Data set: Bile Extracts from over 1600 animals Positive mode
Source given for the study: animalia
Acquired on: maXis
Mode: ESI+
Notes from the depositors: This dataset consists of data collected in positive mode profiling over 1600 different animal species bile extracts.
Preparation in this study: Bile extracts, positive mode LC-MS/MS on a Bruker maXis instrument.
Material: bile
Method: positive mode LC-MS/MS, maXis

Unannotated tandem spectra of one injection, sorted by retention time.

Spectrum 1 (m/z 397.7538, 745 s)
productMz: [337.204, 335.193, 317.179, 184.073, 338.206, 163.017, 319.196, 256.004, 311.194, 355.214]
int: [100, 62, 52, 49, 31, 25, 24, 23, 20, 19]

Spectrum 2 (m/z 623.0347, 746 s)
productMz: [540.007, 623.031, 558.020, 477.988, 475.992, 455.988, 393.966, 331.953, 413.980, 415.969]
int: [100, 86, 43, 43, 25, 23, 20, 17, 14, 14]

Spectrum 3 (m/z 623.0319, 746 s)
productMz: [540.007, 623.033, 477.989, 558.021, 393.971, 455.989, 475.994, 541.007, 415.970, 331.953]
int: [100, 98, 42, 34, 20, 20, 19, 16, 15, 13]

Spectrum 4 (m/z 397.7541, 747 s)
productMz: [337.201, 335.186, 163.015, 317.174, 184.073, 338.207, 355.221, 256.004, 311.192, 319.187]
int: [100, 57, 38, 34, 25, 19, 16, 14, 12, 12]

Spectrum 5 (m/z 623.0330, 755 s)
productMz: [540.006, 623.032, 477.990, 558.019, 475.995, 455.987, 393.967, 331.952, 415.974, 413.977]
int: [100, 95, 39, 37, 23, 18, 18, 16, 14, 14]

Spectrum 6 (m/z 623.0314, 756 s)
productMz: [540.004, 623.032, 477.987, 558.015, 393.969, 475.993, 455.987, 541.014, 413.978, 415.975]
int: [100, 92, 37, 31, 23, 23, 20, 15, 14, 12]

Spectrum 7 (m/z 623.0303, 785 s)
productMz: [540.004, 623.031, 477.989, 558.016, 393.970, 455.985, 475.993, 331.955, 413.974, 541.009]
int: [100, 96, 42, 37, 24, 22, 21, 16, 15, 12]

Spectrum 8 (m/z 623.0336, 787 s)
productMz: [540.007, 623.031, 477.988, 558.017, 475.995, 393.969, 455.985, 415.972, 413.977, 541.011]
int: [100, 83, 35, 31, 24, 23, 23, 14, 14, 13]

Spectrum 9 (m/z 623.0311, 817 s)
productMz: [540.006, 623.031, 477.987, 558.015, 393.968, 475.995, 455.985, 415.973, 413.977, 331.954]
int: [100, 92, 43, 34, 24, 22, 21, 15, 14, 13]

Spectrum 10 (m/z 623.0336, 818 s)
productMz: [540.006, 623.033, 477.988, 558.018, 393.970, 475.994, 455.987, 415.971, 413.977, 331.954]
int: [100, 100, 38, 35, 23, 21, 19, 15, 14, 13]
